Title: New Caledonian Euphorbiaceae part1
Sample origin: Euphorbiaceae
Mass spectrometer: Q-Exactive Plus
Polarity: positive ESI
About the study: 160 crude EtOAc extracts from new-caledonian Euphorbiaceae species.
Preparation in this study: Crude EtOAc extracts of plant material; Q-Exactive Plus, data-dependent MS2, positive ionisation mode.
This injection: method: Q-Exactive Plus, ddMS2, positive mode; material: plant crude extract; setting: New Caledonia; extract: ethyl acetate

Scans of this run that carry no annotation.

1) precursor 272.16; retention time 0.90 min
**major (>25%)** 88.0510, 184.1081, 241.1419, 272.1603
**minor (<25%)** 61.0112, 62.0190, 82.0656, 84.0813, 112.0759, 124.0869, 126.1027, 140.0454, 142.0975, 143.0814, 149.9637, 152.0818, 158.0926, 160.1076, 161.0920, 168.1130, 170.0924, 194.9904, 198.1236, 210.1235, 212.1393, 224.1391, 240.1340, 254.1493

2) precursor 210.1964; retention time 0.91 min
**major (>25%)** 72.0813, 139.1229, 210.1964
**minor (<25%)** 55.0549, 61.0114, 62.0191, 70.0656, 84.0811, 90.9481, 99.0920, 105.9170, 112.1123, 124.1120, 126.0661, 126.1027, 134.9561, 137.1071, 138.1026, 138.1151, 140.1261, 150.9510, 151.9585, 153.1384, 167.1542, 180.9616, 182.1288, 186.9283, 193.1697

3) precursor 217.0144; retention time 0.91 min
**major (>25%)** 157.0109
**minor (<25%)** 61.0113, 139.0001, 199.0036, 217.0141

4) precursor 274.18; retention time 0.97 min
**major (>25%)** 184.1080
**minor (<25%)** 55.9350, 61.0113, 62.0191, 72.9377, 79.0219, 82.0657, 90.9481, 105.9174, 117.9171, 118.9251, 133.9483, 135.9274, 143.1178, 151.9589, 153.9379, 165.9382, 168.1132, 185.1140, 195.9488, 198.1236, 213.1472, 213.9600, 214.0160, 242.1498, 245.1370

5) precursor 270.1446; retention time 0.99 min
**major (>25%)** 224.1028, 239.1260, 270.1446
**minor (<25%)** 62.0191, 63.0270, 72.0812, 82.0655, 84.0812, 112.0760, 112.0873, 126.1023, 138.0661, 140.0817, 140.1307, 152.0820, 163.9592, 164.0820, 168.1129, 184.1081, 198.0871, 198.1364, 208.1079, 210.1237, 224.1389, 225.1060, 238.1182, 252.1333, 253.1662

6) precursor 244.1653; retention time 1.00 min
**major (>25%)** 154.0973, 244.1654
**minor (<25%)** 70.0657, 71.0734, 72.0813, 82.0656, 84.0811, 85.0651, 114.0915, 131.1180, 142.0975, 155.1053, 160.1079, 166.9953, 168.1132, 170.0923, 182.1284, 183.1365, 185.0062, 194.1284, 212.1395, 226.1553

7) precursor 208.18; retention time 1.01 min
**major (>25%)** 208.1805
**minor (<25%)** 112.1122, 126.1024, 150.1148, 158.0598, 176.0704, 178.1329, 180.1014, 190.0860, 191.0897

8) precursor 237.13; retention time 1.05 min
**major (>25%)** 219.1238
**minor (<25%)** 84.0810, 110.0600, 110.0713, 126.1025, 152.0816, 156.1125, 166.0973, 178.1337, 192.1131, 192.9624, 202.0976, 207.1115, 207.1364, 219.1596, 220.1270

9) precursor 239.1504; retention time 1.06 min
**major (>25%)** 156.1131
**minor (<25%)** 84.0812, 110.0715, 124.0870, 125.0948, 152.0818, 156.0786, 157.1171, 165.0661, 176.1181, 193.1445, 194.1287, 196.1444, 221.1395, 222.1235

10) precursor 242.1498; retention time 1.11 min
**major (>25%)** 184.1080, 242.1498
**minor (<25%)** 58.0656, 64.0684, 70.0656, 82.0655, 84.0813, 84.9601, 98.0604, 102.0917, 112.0759, 113.0712, 125.0712, 138.1025, 142.0974, 154.0973, 156.1132, 162.9735, 166.0974, 170.0923, 180.1495, 185.1116, 195.1321, 196.1085, 196.1455, 210.1247, 223.1270, 224.1395

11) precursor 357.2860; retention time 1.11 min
**major (>25%)** 114.0915, 131.1178, 227.1752, 244.2017, 340.2586, 357.2859
**minor (<25%)** 69.0705, 96.0811, 113.1074, 115.0949, 126.1028, 156.1131, 158.0807, 196.1436, 209.1648, 226.1909, 228.1787, 245.2052, 322.2484, 339.2753, 341.2628

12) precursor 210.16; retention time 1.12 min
**major (>25%)** 72.0814, 139.1230, 210.1601
**minor (<25%)** 55.0549, 58.0657, 73.0847, 82.0656, 83.0497, 84.0813, 85.0845, 98.0968, 99.0921, 110.0603, 112.1123, 126.1027, 137.1071, 138.1026, 138.1151, 140.1265, 153.1386, 167.1544, 179.0702

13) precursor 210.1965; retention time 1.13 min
**major (>25%)** 72.0813, 112.1122, 139.1228, 210.1948
**minor (<25%)** 55.0549, 58.0657, 73.0845, 83.0497, 84.0812, 85.0843, 98.0968, 99.0919, 110.0601, 126.1025, 138.1026, 138.1150, 140.1263, 153.1384, 167.1543, 179.0702

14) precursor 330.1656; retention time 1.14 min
**major (>25%)** 171.0762, 225.1231, 272.1600
**minor (<25%)** 70.0656, 82.0655, 84.0812, 96.0808, 109.0762, 110.0601, 116.0706, 156.1143, 159.0764, 172.0841, 183.0760, 184.1079, 218.1131, 226.1280, 240.1337, 252.1342, 254.1493, 280.1280, 312.1557

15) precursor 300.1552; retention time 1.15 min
**major (>25%)** 82.0656, 159.0763, 171.0762, 225.1232, 272.1601, 282.1442
**minor (<25%)** 55.0549, 70.0656, 84.0813, 109.0762, 124.0871, 126.0913, 142.0861, 142.0972, 156.1127, 168.1132, 170.0921, 172.0840, 183.0761, 184.1079, 188.1024, 189.0870, 196.1443, 226.1300, 243.1819, 251.1488, 283.1760, 300.1549

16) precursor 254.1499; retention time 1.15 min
**major (>25%)** 208.1080, 223.1313, 254.1498
**minor (<25%)** 152.0818, 166.1337, 182.0924, 194.1289, 207.1239, 209.1115, 222.1238, 224.1352

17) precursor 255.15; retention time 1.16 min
**major (>25%)** 208.1080, 223.1311
**minor (<25%)** 152.0818, 166.1338, 180.1131, 182.0924, 183.0961, 194.1289, 209.1112, 222.1236, 224.1347, 255.1528

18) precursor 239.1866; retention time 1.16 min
**major (>25%)** 156.1133
**minor (<25%)** 84.0813, 110.0715, 112.0760, 125.0950, 126.1028, 154.0975, 157.1174, 166.1339, 178.1343, 182.1181, 192.1131, 194.1288, 196.1445, 207.1360, 222.1243, 222.1598, 239.1869

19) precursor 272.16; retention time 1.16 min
**major (>25%)** 142.0976, 160.1081, 200.1031, 226.1187, 241.1421, 272.1605
**minor (<25%)** 82.0657, 84.0814, 111.0795, 112.0760, 125.0949, 126.1025, 143.1005, 161.1123, 164.1182, 171.0764, 182.0931, 182.1289, 201.1062, 206.1287, 210.1238, 213.1108, 223.1317, 225.1240, 227.1219, 240.1345, 242.1455, 254.1502

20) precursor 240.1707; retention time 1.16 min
**major (>25%)** 240.1707
**minor (<25%)** 55.0549, 58.0657, 84.0561, 84.0813, 84.9604, 110.0717, 112.0759, 124.0871, 125.0948, 126.1028, 154.0975, 156.1132, 157.1173, 162.9736, 166.1339, 178.1344, 182.1180, 184.1081, 194.1286, 196.1445, 208.1447, 222.1250, 222.1598

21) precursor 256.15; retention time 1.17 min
**major (>25%)** 209.1113, 224.1347
**minor (<25%)** 152.0819, 153.0857, 156.1132, 167.1374, 181.1170, 182.0926, 183.0961, 184.0960, 195.1323, 208.1081, 210.1133, 223.1278, 225.1367

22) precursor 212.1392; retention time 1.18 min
**major (>25%)** 166.1339, 212.1394
**minor (<25%)** 58.0658, 84.0561, 84.0813, 126.1028, 167.1376, 168.1123, 194.1293

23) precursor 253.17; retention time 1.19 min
**major (>25%)** 208.1081, 223.1315
**minor (<25%)** 152.0820, 156.1129, 166.1338, 182.0925, 194.1288, 222.1237

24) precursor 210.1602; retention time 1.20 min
**major (>25%)** 210.1616
**minor (<25%)** 84.0566, 84.0818, 112.0767, 126.1036, 127.1074, 154.0986, 166.1351, 192.1508

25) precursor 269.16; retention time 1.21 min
**major (>25%)** 166.1351, 194.1303, 224.1051, 269.1627
**minor (<25%)** 58.0663, 82.0662, 97.0772, 110.0724, 124.0878, 128.0828, 140.0829, 164.1194, 165.1272, 193.1226, 195.1354, 196.1458, 197.1048, 198.0885, 202.1275, 206.0942, 208.1461, 223.1208, 224.1407, 238.1205, 239.1279, 241.1680, 251.1523, 252.1358

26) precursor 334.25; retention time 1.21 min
**major (>25%)** 150.1163, 177.1274, 208.1460
**minor (<25%)** 56.0506, 110.0850, 125.0720, 126.0801, 135.0928, 136.0878, 149.1085, 151.1198, 161.1085, 162.1036, 176.1196, 178.1344, 209.1494

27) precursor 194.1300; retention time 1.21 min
**major (>25%)** 166.1348, 194.1299
**minor (<25%)** 58.0661, 84.0816, 128.0826, 167.1385

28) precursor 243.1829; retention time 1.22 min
**major (>25%)** 130.0983, 142.0983, 143.1062, 197.1535, 243.1828
**minor (<25%)** 58.0661, 70.0661, 72.0817, 82.0661, 83.0739, 84.0817, 88.0767, 101.0958, 112.0877, 115.1116, 124.0877, 125.0957, 126.1039, 144.1100, 156.1142, 167.1426, 170.1296, 175.0961, 178.1349, 182.1301, 194.1533, 196.1455, 225.1721

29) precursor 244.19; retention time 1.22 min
**major (>25%)** 130.0983, 142.0983, 143.1061, 197.1532
**minor (<25%)** 58.0661, 70.0661, 72.0817, 82.0661, 83.0738, 84.0817, 88.0766, 101.0957, 112.0879, 124.0877, 125.0959, 126.1041, 131.1021, 144.1100, 156.1139, 167.1425, 170.1296, 175.0960, 182.1297, 196.1455, 198.1570, 225.1721, 226.1756, 244.1861

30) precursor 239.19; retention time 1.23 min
**major (>25%)** 156.1140, 194.1299
**minor (<25%)** 84.0818, 88.0767, 99.0927, 109.0769, 110.0721, 123.0799, 124.0878, 125.0957, 127.0874, 152.0827, 157.1182, 176.1189, 182.1302, 192.1142, 196.1454, 207.1379, 222.1249, 239.1877

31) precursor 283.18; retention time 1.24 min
**major (>25%)** 156.1135, 211.1196, 237.1353, 252.1588, 283.1772
**minor (<25%)** 110.0718, 124.0873, 125.0954, 150.1030, 153.1142, 153.1392, 164.1187, 165.1265, 166.1343, 190.1341, 192.1135, 196.1450, 206.1305, 207.1370, 208.1450, 210.1073, 212.1031, 212.1229, 224.1264, 236.1222, 238.1170, 238.1389, 251.1498

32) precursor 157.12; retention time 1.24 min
**major (>25%)** 110.0719, 125.0952
**minor (<25%)** 82.0659, 83.0737, 84.0563, 97.0641, 111.0751, 124.0874, 126.0988, 157.1174

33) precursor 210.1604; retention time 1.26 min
**major (>25%)** 210.1603
**minor (<25%)** 84.0562, 84.0813, 112.0760, 126.1029, 127.1065, 154.0976, 166.1340, 192.1497

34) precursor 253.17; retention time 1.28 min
**major (>25%)** 208.1084, 223.1319
**minor (<25%)** 152.0821, 166.1341, 182.0928, 194.1293, 195.1006, 207.1245, 222.1242, 253.1668

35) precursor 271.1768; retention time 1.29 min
**major (>25%)** 112.0762, 112.0874, 141.1024, 142.0867, 167.1418, 197.1530, 225.1712, 271.1767
**minor (<25%)** 55.0550, 58.0659, 70.0658, 82.0658, 84.0813, 88.0764, 111.0797, 128.0823, 129.0901, 130.0978, 140.0821, 142.0979, 143.1055, 159.1129, 195.1371, 196.1448, 221.1405, 226.1190, 226.1557, 253.1665

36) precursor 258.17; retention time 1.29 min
**major (>25%)** 184.1084, 185.1120, 211.1274, 225.1444, 226.1507, 258.1713
**minor (<25%)** 154.0979, 155.1017, 165.1243, 166.1335, 167.1378, 186.1137, 197.1161, 198.1197, 210.1241, 212.1296, 224.1395, 227.1531

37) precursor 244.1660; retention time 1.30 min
**major (>25%)** 70.0658, 72.0815, 82.0658, 84.0814, 131.1181
**minor (<25%)** 53.0394, 55.0551, 56.0501, 57.0707, 71.0693, 71.0736, 85.0655, 85.0848, 88.0763, 102.0918, 114.0918, 132.1134, 142.0979, 143.1058, 184.1210, 227.1394

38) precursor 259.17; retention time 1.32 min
**major (>25%)** 185.1120, 186.1136, 211.1275, 212.1295, 226.1472, 227.1530, 259.1737
**minor (<25%)** 154.0979, 165.1264, 166.1346, 167.1378, 168.1415, 184.1084, 187.1166, 197.1163, 198.1199, 199.1218, 210.1241, 213.1320, 224.1396, 225.1470, 228.1558

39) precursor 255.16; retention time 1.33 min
**major (>25%)** 184.1083, 210.1239, 225.1473
**minor (<25%)** 154.0976, 165.1263, 166.1341, 197.1161, 224.1396

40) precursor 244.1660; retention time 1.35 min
**major (>25%)** 70.0658, 72.0815, 82.0658, 84.0814
**minor (<25%)** 53.0394, 55.0550, 56.0503, 57.0706, 71.0692, 71.0736, 83.0736, 85.0654, 88.0763, 102.0919, 114.0917, 131.1182, 167.1182, 184.1211, 227.1395

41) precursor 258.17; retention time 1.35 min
**major (>25%)** 184.1084, 185.1119, 211.1273, 225.1443, 226.1507, 258.1711
**minor (<25%)** 154.0978, 155.1017, 166.1339, 167.1379, 186.1136, 197.1163, 198.1198, 210.1241, 212.1293, 224.1397, 227.1530

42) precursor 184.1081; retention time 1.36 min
**major (>25%)** 84.0562, 184.1083
**minor (<25%)** 55.0549, 85.0595, 112.0510, 124.0872, 125.0907, 166.0979

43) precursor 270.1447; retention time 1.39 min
**major (>25%)** 158.0927, 194.1291, 198.0877, 224.1035, 224.1381, 239.1268, 270.1453
**minor (<25%)** 57.0455, 58.0659, 83.0498, 84.0814, 94.0659, 112.0761, 124.0873, 130.0979, 150.1153, 159.0963, 162.1024, 165.1264, 166.1343, 180.1134, 193.1215, 195.1368, 211.0956, 225.1071, 238.1190, 240.1290, 252.1340

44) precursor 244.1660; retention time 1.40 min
**major (>25%)** 70.0658, 72.0815, 82.0658, 84.0814
**minor (<25%)** 53.0394, 55.0550, 56.0502, 57.0707, 71.0692, 71.0736, 72.0564, 85.0654, 88.0762, 102.0921, 112.0874, 114.0917, 130.0978, 131.1182, 143.1056, 167.1187, 167.1419, 168.1452, 184.1214, 225.1717, 227.1394

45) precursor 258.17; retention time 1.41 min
**major (>25%)** 184.1084, 185.1120, 211.1274, 226.1507
**minor (<25%)** 154.0978, 155.1018, 165.1228, 166.1339, 167.1378, 186.1136, 197.1162, 198.1197, 210.1240, 212.1294, 224.1396, 225.1443, 227.1532, 258.1712

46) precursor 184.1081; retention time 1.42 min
**major (>25%)** 84.0563, 184.1084
**minor (<25%)** 55.0551, 112.0511, 124.0873, 166.0978

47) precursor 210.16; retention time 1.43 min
**major (>25%)** 110.0717, 126.1029, 150.1028, 210.1594
**minor (<25%)** 84.0562, 84.0814, 111.0749, 138.0664, 151.1062, 164.1180, 176.1185, 191.1422, 192.1131, 194.1285

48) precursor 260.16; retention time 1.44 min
**major (>25%)** 70.0659, 72.0815, 82.0658, 84.0814, 131.1182
**minor (<25%)** 53.0394, 55.0550, 56.0503, 57.0707, 58.0660, 71.0693, 71.0736, 73.0848, 85.0654, 102.0554, 102.0920, 104.0712, 114.0917, 185.1118, 186.1145, 187.1162, 211.1278, 212.1297, 213.1323, 226.1504, 227.1497, 228.1561, 243.1341

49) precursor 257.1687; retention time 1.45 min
**major (>25%)** 184.1083, 210.1240, 225.1473, 257.1690
**minor (<25%)** 154.0976, 158.1051, 164.1185, 165.1266, 166.1341, 185.1120, 197.1162, 211.1274, 224.1396, 226.1509

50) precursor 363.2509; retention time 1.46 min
**major (>25%)** 150.1154, 177.1263, 208.1447
**minor (<25%)** 56.0504, 82.0658, 110.0840, 125.0711, 135.0922, 136.0871, 149.1077, 162.1028, 176.1182, 178.1306, 196.1445, 209.1480, 238.1556

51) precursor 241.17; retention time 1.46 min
**major (>25%)** 168.1134, 194.1292, 209.1525
**minor (<25%)** 126.1029, 142.1103, 154.0977, 164.1184, 165.1263, 166.1343, 169.1171, 181.1212, 192.1499, 195.1327, 208.1449, 210.1561
